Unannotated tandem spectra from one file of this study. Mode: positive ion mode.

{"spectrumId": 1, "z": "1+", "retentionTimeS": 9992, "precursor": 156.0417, "ions": [[43.0555, 68.7], [56.9434, 94.7], [56.9650, 4.8], [67.0276, 100.0], [67.0510, 7.4], [67.9360, 10.8], [70.9572, 64.5], [82.9607, 17.6], [98.9586, 70.8], [109.9894, 91.9], [112.0535, 43.2]]}

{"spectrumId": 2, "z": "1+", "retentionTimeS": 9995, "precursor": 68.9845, "ions": [[42.0341, 100.0], [42.0575, 2.4], [42.0643, 2.2], [42.5348, 3.4], [42.5425, 11.5], [55.9354, 24.2], [68.9812, 6.5]]}

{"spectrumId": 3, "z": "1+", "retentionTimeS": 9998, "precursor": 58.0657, "ions": [[42.0348, 100.0], [43.0424, 42.2], [58.0656, 55.8]]}

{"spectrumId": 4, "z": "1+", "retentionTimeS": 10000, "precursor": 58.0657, "ions": [[42.0343, 45.2], [43.0417, 32.2], [58.0660, 100.0]]}

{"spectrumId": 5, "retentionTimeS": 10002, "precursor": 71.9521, "ions": [[42.0350, 16.2], [44.0503, 99.1], [44.0816, 1.4], [44.6194, 1.5], [53.4479, 2.7], [55.0526, 22.9], [55.1665, 5.0], [55.2858, 5.9], [55.9347, 77.6], [56.0499, 41.8], [56.2598, 2.7], [56.9633, 4.8], [57.0582, 100.0], [70.0660, 31.0], [71.9518, 27.2]]}

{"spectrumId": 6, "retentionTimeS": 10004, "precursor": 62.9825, "ions": [[46.0169, 100.0]]}

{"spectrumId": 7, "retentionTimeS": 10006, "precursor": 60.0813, "ions": [[42.0350, 22.7], [43.0190, 18.4], [44.0500, 100.0], [44.3385, 2.7], [44.6793, 1.9], [45.0581, 23.9], [60.0814, 3.0]]}

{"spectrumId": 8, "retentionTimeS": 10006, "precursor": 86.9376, "ions": [[42.9653, 6.4], [44.0502, 48.2], [53.9391, 11.3], [69.9339, 100.0], [70.9419, 61.4], [70.9767, 1.3]]}

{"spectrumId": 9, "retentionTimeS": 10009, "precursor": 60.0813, "ions": [[42.0336, 16.4], [43.0183, 55.0], [43.9846, 6.1], [44.0150, 3.6], [44.0502, 100.0], [45.0575, 47.0], [49.9873, 13.8], [60.0812, 16.0]]}

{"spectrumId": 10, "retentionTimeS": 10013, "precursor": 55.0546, "ions": [[53.9398, 100.0], [54.9374, 45.1], [54.9475, 36.8], [54.9650, 4.7]]}

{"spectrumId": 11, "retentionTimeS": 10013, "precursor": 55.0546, "ions": [[40.4936, 100.0]]}

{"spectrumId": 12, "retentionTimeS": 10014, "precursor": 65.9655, "ions": [[65.9658, 100.0], [66.0463, 57.5]]}

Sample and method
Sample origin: Homo sapiens
Mass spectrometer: 6545 Q-TOF LC/MS
Title: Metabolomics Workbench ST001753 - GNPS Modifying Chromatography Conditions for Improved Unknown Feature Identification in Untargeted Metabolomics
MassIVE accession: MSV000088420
